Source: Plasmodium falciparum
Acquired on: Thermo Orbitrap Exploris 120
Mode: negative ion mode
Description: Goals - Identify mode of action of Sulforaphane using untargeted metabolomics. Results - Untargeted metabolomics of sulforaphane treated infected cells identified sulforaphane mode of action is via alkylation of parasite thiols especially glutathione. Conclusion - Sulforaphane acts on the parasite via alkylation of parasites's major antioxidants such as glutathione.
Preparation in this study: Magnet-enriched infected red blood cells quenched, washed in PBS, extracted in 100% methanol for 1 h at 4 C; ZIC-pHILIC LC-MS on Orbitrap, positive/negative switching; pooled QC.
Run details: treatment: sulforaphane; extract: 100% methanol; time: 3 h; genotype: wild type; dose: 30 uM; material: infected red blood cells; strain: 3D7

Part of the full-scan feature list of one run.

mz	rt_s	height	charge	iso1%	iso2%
179.056	613	7.5e6	1	6	1
94.981	613	2.2e6	-	-	-
246.062	614	6.5e6	1	9	1
91.022	615	1.3e6	1	3	-
116.929	616	8.0e5	-	-	-
346.056	619	3.2e6	1	11	1
73.568	619	1.2e6	-	-	-
993.657	622	3.4e6	2	79	-
662.102	624	3.0e7	1	25	5
540.054	624	1.0e7	1	16	4
73.568	624	1.5e6	-	-	-
121.041	626	2.6e6	1	6	-
116.929	626	8.6e5	-	-	-
488.236	631	7.9e5	1	21	4
471.105	635	2.8e6	-	-	-
231.099	635	2.6e6	1	9	-
412.032	635	1.0e6	1	12	-
245.078	639	1.3e6	1	8	-
166.054	639	9.0e5	-	-	-
514.325	640	5.2e6	1	26	4
663.086	640	1.5e6	1	21	5
569.265	643	2.8e6	1	31	-
116.929	643	2.4e6	-	-	-
194.906	643	1.5e6	-	-	-
195.051	646	2.3e7	1	6	1
275.089	646	2.4e6	1	10	-
165.019	646	1.5e6	-	-	-
94.981	647	2.8e6	-	-	-
370.140	647	8.7e5	-	-	-
181.072	648	1.0e7	1	6	1
249.055	648	2.3e6	1	8	-
385.116	648	2.2e6	1	13	3
459.263	649	1.3e6	1	24	6
371.137	649	3.5e6	1	13	3
165.040	649	1.2e6	1	5	-
473.279	649	9.4e5	1	27	6
328.058	651	1.1e6	-	-	-
635.143	652	1.2e6	1	23	9
613.160	654	5.0e6	1	23	8
248.023	654	9.5e5	-	-	-
306.076	655	6.9e7	1	11	4
231.062	655	2.7e6	1	8	-
94.981	656	2.7e6	-	-	-
188.056	656	1.6e6	1	7	-
406.002	656	8.0e5	-	-	-
261.073	659	2.0e7	1	10	1
489.143	659	1.2e6	1	16	4
130.051	662	8.7e5	-	-	-
96.970	663	6.3e6	-	-	-
78.959	663	1.2e6	-	-	-
118.051	664	1.9e6	1	4	-
304.115	664	1.1e6	1	12	-
280.036	664	7.8e5	-	-	-
244.059	665	4.5e6	1	6	3
182.059	665	3.5e6	1	4	-
195.811	666	1.3e7	-	-	-
201.802	666	1.8e6	-	-	-
228.051	667	1.7e6	-	-	-
78.959	667	1.5e6	-	-	-
146.046	668	1.0e7	-	-	-
246.062	669	2.0e7	1	9	1
197.808	670	1.7e7	-	-	-
199.805	670	8.3e6	-	-	-
247.094	670	5.9e6	1	10	1
134.895	670	4.6e6	-	-	-
218.035	670	4.5e6	1	6	32
168.043	670	3.5e6	1	4	-
136.892	670	1.4e6	-	-	-
132.868	670	1.1e6	-	-	-
490.306	671	3.7e6	1	16	-
78.959	671	1.1e6	-	-	-
383.100	671	1.0e6	1	14	-
147.049	672	2.4e6	-	-	-
146.046	674	6.5e7	1	6	-
89.024	675	3.1e6	-	-	-
128.035	675	2.9e6	-	-	-
487.306	676	4.5e7	-	-	-
195.051	676	2.1e7	1	5	-
96.970	676	1.5e7	-	-	-
489.303	676	1.4e7	-	-	-
102.056	676	1.9e6	-	-	-
329.112	676	1.4e6	1	13	-
171.006	677	2.4e6	-	-	-
488.309	679	1.2e7	-	-	-
371.219	679	5.5e6	-	-	-
147.049	679	4.2e6	1	2	-
128.035	679	3.5e6	1	6	-
385.234	679	3.5e6	1	20	-
102.056	679	2.1e6	-	-	-
417.163	679	7.8e5	1	17	-
145.062	680	1.8e6	-	-	-
329.153	680	1.2e6	-	-	-
426.022	680	2.3e6	1	10	7
315.081	680	9.3e5	1	17	-
372.222	682	9.3e5	-	-	-
197.808	683	2.7e7	1	2	47
171.006	683	2.0e7	1	2	1
96.970	683	1.8e7	1	1	39
298.070	683	1.7e7	1	8	1
713.474	683	1.7e7	1	39	30
134.895	683	9.1e6	-	-	-
162.839	683	9.1e6	1	2	31
160.842	683	8.1e6	-	-	-
293.176	683	3.9e6	1	16	-
136.892	683	2.9e6	-	-	-
201.802	683	2.5e6	-	-	-
429.058	683	2.0e6	1	12	-
421.211	683	1.8e6	-	-	-
277.184	683	1.6e6	1	18	-
318.060	683	1.5e6	1	7	-
211.001	683	1.3e6	-	-	-
523.077	683	1.3e6	1	19	-
248.023	683	1.2e6	-	-	-
291.200	683	1.1e6	1	23	-
193.815	683	1.1e6	-	-	-
135.895	683	9.3e5	-	-	-
195.811	684	2.1e7	-	-	-
275.054	684	1.4e6	1	11	36
343.020	684	1.0e6	-	-	-
132.030	687	2.6e7	-	-	-
145.062	687	8.4e6	1	4	1
322.055	687	1.7e6	1	9	-
112.986	687	1.6e6	-	-	-
606.075	688	3.2e6	1	19	-
117.019	688	2.8e6	-	-	-
216.036	689	3.0e6	-	-	-
243.099	690	4.0e6	1	10	2
96.970	690	1.6e7	-	-	-
215.033	691	4.7e7	-	-	-
217.030	691	1.7e7	1	5	1
323.029	691	4.5e6	1	9	2
267.072	691	2.0e6	1	9	-
132.030	692	4.9e7	1	4	1
88.040	692	1.6e6	-	-	-
193.035	693	1.7e6	-	-	-
287.050	694	1.1e6	-	-	-
261.038	695	9.7e6	1	6	2
259.022	695	4.9e6	-	-	-
237.124	695	1.1e6	-	-	-
134.895	696	6.8e6	-	-	-
89.024	696	5.6e6	-	-	-
162.839	696	4.2e6	-	-	-
160.842	696	3.9e6	-	-	-
169.834	696	8.1e5	-	-	-
193.035	697	2.0e6	1	8	-
232.046	698	4.9e6	1	8	-
261.138	698	3.4e6	1	14	32
347.040	699	1.8e6	1	12	-
169.834	699	8.5e5	-	-	-
94.981	699	1.8e6	-	-	-
165.019	699	8.5e5	-	-	-
197.808	700	4.5e7	1	2	49
195.811	700	3.5e7	-	-	-
134.895	700	9.5e6	-	-	-
201.802	700	4.5e6	-	-	-
136.892	700	3.0e6	-	-	-
193.816	700	1.9e6	-	-	-
164.836	700	1.4e6	-	-	-
135.895	700	1.0e6	-	-	-
89.024	703	4.9e6	-	-	-
147.030	703	1.5e6	-	-	-
131.046	704	2.7e6	1	5	2
286.079	705	1.1e6	1	8	-
195.811	706	1.9e7	-	-	-
116.929	706	1.1e6	-	-	-
194.906	706	9.8e5	-	-	-
229.083	708	1.3e7	1	9	1
117.019	709	3.4e6	1	3	-
91.022	709	1.4e6	-	-	-
129.019	709	1.0e6	-	-	-
147.030	710	1.0e7	1	5	1
89.024	712	3.8e6	-	-	-
129.019	712	9.6e5	1	6	-
140.012	713	4.4e6	1	2	-
303.013	713	9.1e5	1	5	-
94.981	718	2.7e6	-	-	-
194.906	718	1.4e6	-	-	-
569.265	718	1.1e6	1	33	-
317.058	719	9.8e5	1	10	5
104.035	720	2.4e6	-	-	-
739.498	720	8.3e5	-	-	-
451.329	720	6.0e6	1	26	3
225.161	720	2.4e6	-	-	-
513.329	720	1.8e6	-	-	-
677.497	720	1.7e6	1	38	9
757.424	720	1.3e6	1	40	91
531.255	721	8.9e6	1	25	97
514.325	721	5.0e6	1	26	-
96.970	721	2.1e6	-	-	-
80.917	723	1.3e6	-	-	-
78.919	723	1.3e6	-	-	-
96.970	724	1.3e7	-	-	-
78.959	725	4.9e6	-	-	-
216.928	725	1.6e6	-	-	-
259.022	725	1.3e6	1	6	-
196.895	726	2.0e6	-	-	-
96.970	727	3.2e7	-	-	-
96.970	729	4.6e7	-	-	-
532.841	729	1.3e6	-	-	-
276.988	729	7.8e5	1	8	-
292.923	730	5.1e6	-	-	-
196.895	730	2.9e6	-	-	-
412.882	730	2.1e6	-	-	-
630.818	730	1.1e6	1	4	-
750.777	730	8.5e5	-	-	-
194.947	730	1.8e7	1	0	1
176.936	730	1.2e7	-	-	-
314.905	730	2.9e6	-	-	-
445.053	730	2.2e6	1	12	-
100.986	730	1.0e6	-	-	-
96.970	731	5.3e7	-	-	-
78.959	731	1.0e7	-	-	-
198.918	731	1.6e6	-	-	-
434.864	731	1.3e6	-	-	-
652.800	731	1.2e6	-	-	-
505.989	731	8.5e5	1	14	-
216.928	732	3.5e6	-	-	-
554.823	732	1.2e6	-	-	-
674.782	732	8.5e5	-	-	-
145.014	733	2.8e6	-	-	-
336.887	733	1.5e6	-	-	-
96.970	734	4.2e7	-	-	-
136.962	734	1.3e6	-	-	-
576.805	734	1.2e6	-	-	-
456.846	734	9.6e5	-	-	-
238.910	735	1.4e6	-	-	-
478.828	735	9.6e5	-	-	-
598.787	735	7.7e5	-	-	-
96.970	736	3.6e7	-	-	-
145.014	736	5.5e6	1	5	-
118.952	736	2.3e6	-	-	-
101.024	736	2.1e6	1	3	-
133.014	736	1.2e6	-	-	-
260.892	736	1.1e6	-	-	-
500.810	736	8.6e5	-	-	-
78.959	737	8.8e6	-	-	-
402.833	737	8.1e5	-	-	-
158.944	738	1.3e6	-	-	-
100.986	739	3.1e6	-	-	-
514.324	739	2.3e6	1	27	4
487.306	739	1.5e6	1	24	30
224.916	740	1.6e6	-	-	-
264.908	742	9.9e5	-	-	-
370.872	742	9.5e5	-	-	-
436.844	742	8.5e5	-	-	-
100.986	743	4.8e6	-	-	-
122.968	743	4.1e6	-	-	-
188.939	744	2.4e6	-	-	-
670.755	744	8.1e5	-	-	-
166.957	749	1.6e6	-	-	-
184.968	752	3.5e6	-	-	-
122.968	753	8.9e6	-	-	-
144.975	755	1.2e6	-	-	-
100.986	757	9.6e6	-	-	-
166.957	757	2.5e6	-	-	-
206.950	764	6.1e6	-	-	-
184.968	764	6.0e6	-	-	-
293.920	766	1.1e6	-	-	-
359.891	766	1.0e6	-	-	-
652.789	766	9.8e5	1	16	-
1036.654	766	8.8e5	-	-	-
187.955	766	8.3e5	-	-	-
399.884	766	7.9e5	-	-	-
277.925	766	7.7e5	-	-	-
122.968	767	1.4e7	-	-	-
188.939	768	1.1e7	-	-	-
401.369	768	8.3e5	-	-	-
632.793	769	1.7e6	-	-	-
122.968	770	1.5e7	1	1	-
100.986	770	1.2e7	-	-	-
140.978	770	9.6e6	-	-	-
144.975	771	1.8e6	-	-	-
401.871	771	1.2e6	-	-	-
612.797	772	7.2e6	-	-	-
312.914	772	7.1e6	1	4	2
930.690	772	2.7e6	1	14	-
228.932	773	3.4e7	1	2	1
400.868	773	2.5e7	-	-	-
334.896	773	2.2e7	1	4	2
294.904	773	1.3e7	-	-	-
440.860	773	1.0e7	1	5	3
162.960	773	9.9e6	1	1	-
268.924	773	9.0e6	1	2	2
347.886	773	8.3e6	-	-	-
367.882	773	7.8e6	1	6	-
206.950	773	6.7e6	1	2	-
506.832	773	6.7e6	-	-	-
184.968	773	6.7e6	-	-	-
824.725	773	4.8e6	-	-	-
546.825	773	3.9e6	1	7	3
166.957	773	3.4e6	-	-	-
665.779	773	2.5e6	-	-	-
685.775	773	1.9e6	-	-	-
771.743	773	1.4e6	-	-	-
202.953	773	8.6e5	-	-	-
908.706	773	8.2e5	1	14	-
718.761	774	3.5e6	-	-	-
80.012	774	2.0e6	-	-	-
559.814	774	1.8e6	-	-	-
738.757	774	1.4e6	-	-	-
314.900	774	9.2e5	-	-	-
1014.670	774	7.6e5	1	13	-
791.739	776	1.1e6	-	-	-
877.708	776	8.8e5	1	18	-
844.720	776	8.7e5	1	20	-
897.703	776	7.8e5	-	-	-
122.968	777	1.5e7	-	-	-
140.978	777	9.3e6	1	1	-
579.811	777	1.3e6	-	-	-
983.672	778	8.2e5	1	16	-
122.968	782	1.3e7	-	-	-
100.986	782	1.1e7	-	-	-
179.056	784	1.4e6	1	6	-
100.986	785	1.2e7	-	-	-
166.957	787	2.6e6	-	-	-
144.975	787	1.3e6	-	-	-
94.981	789	2.6e6	-	-	-
116.929	799	7.8e5	-	-	-
94.981	821	2.7e6	-	-	-
116.929	822	1.1e6	-	-	-
94.981	830	2.7e6	-	-	-
194.906	832	2.9e6	-	-	-
569.265	832	9.5e5	1	34	-
133.014	836	3.5e6	-	-	-
133.014	838	4.0e6	1	3	1
96.960	838	1.6e6	-	-	-
189.040	838	1.1e6	1	7	-
515.328	840	1.6e6	-	-	-
514.325	844	6.5e6	-	-	-
94.981	844	2.9e6	-	-	-
487.306	846	2.3e6	1	25	31
513.329	847	2.4e6	-	-	-
116.960	855	2.7e6	-	-	-
95.986	855	1.5e6	-	-	-
160.949	859	2.0e6	-	-	-
116.960	859	4.7e6	-	-	-
116.960	864	6.9e6	-	-	-
160.949	866	2.8e6	1	3	1
198.905	866	1.6e6	1	2	13
154.915	866	1.5e6	-	-	-
95.986	867	4.4e6	-	-	-
336.817	868	1.1e6	-	-	-
72.970	869	2.9e6	-	-	-
677.497	869	2.9e6	1	37	9
154.915	869	1.5e6	-	-	-
116.960	870	7.2e6	-	-	-
236.861	870	6.6e6	1	2	21
139.976	870	1.8e6	-	-	-
374.773	870	1.5e6	1	4	36
452.332	870	2.6e6	1	13	-
292.828	870	2.1e6	1	3	-
739.498	870	8.4e5	-	-	-
160.949	871	2.8e6	-	-	-
512.685	871	7.7e5	-	-	-
116.960	873	7.4e6	-	-	-
95.986	875	4.0e6	-	-	-
94.981	875	2.2e6	-	-	-
89.024	875	1.6e6	-	-	-
451.329	877	1.0e7	-	-	-
225.161	879	2.6e6	-	-	-
116.960	880	6.8e6	-	-	-
91.022	883	1.1e6	-	-	-
94.981	891	2.7e6	-	-	-
487.306	895	1.8e6	1	24	33
94.981	897	3.0e6	-	-	-
514.324	898	3.3e6	1	27	-
94.981	899	3.3e6	-	-	-
194.906	902	2.2e6	-	-	-
116.929	902	1.7e6	-	-	-
569.265	902	1.1e6	1	31	5
94.981	902	3.5e6	-	-	-
91.022	904	1.2e6	-	-	-
94.981	908	3.5e6	-	-	-
318.858	913	1.2e6	-	-	-
94.981	916	3.5e6	-	-	-
189.040	922	1.1e6	1	6	-
94.981	924	3.2e6	-	-	-
133.014	924	2.0e6	-	-	-
116.929	924	1.9e6	-	-	-
194.906	925	3.8e6	-	-	-
191.020	925	3.5e6	1	6	1
238.892	926	2.2e7	1	0	2
96.960	926	9.9e5	-	-	-
478.791	926	8.7e5	-	-	-
316.869	926	8.4e5	1	4	3
260.874	927	1.1e6	-	-	-
116.929	929	1.6e6	-	-	-
91.022	932	1.0e6	-	-	-
116.929	934	1.7e6	-	-	-
94.981	937	3.0e6	-	-	-
145.098	942	1.9e6	-	-	-
172.958	942	7.7e5	-	-	-
94.981	943	3.2e6	-	-	-
116.929	944	1.2e6	-	-	-
569.265	944	8.6e5	1	33	5
89.024	947	1.6e6	-	-	-
145.098	948	3.3e6	1	7	-
451.329	948	2.4e6	1	26	-
513.329	948	7.6e5	-	-	-
172.958	952	9.3e5	-	-	-
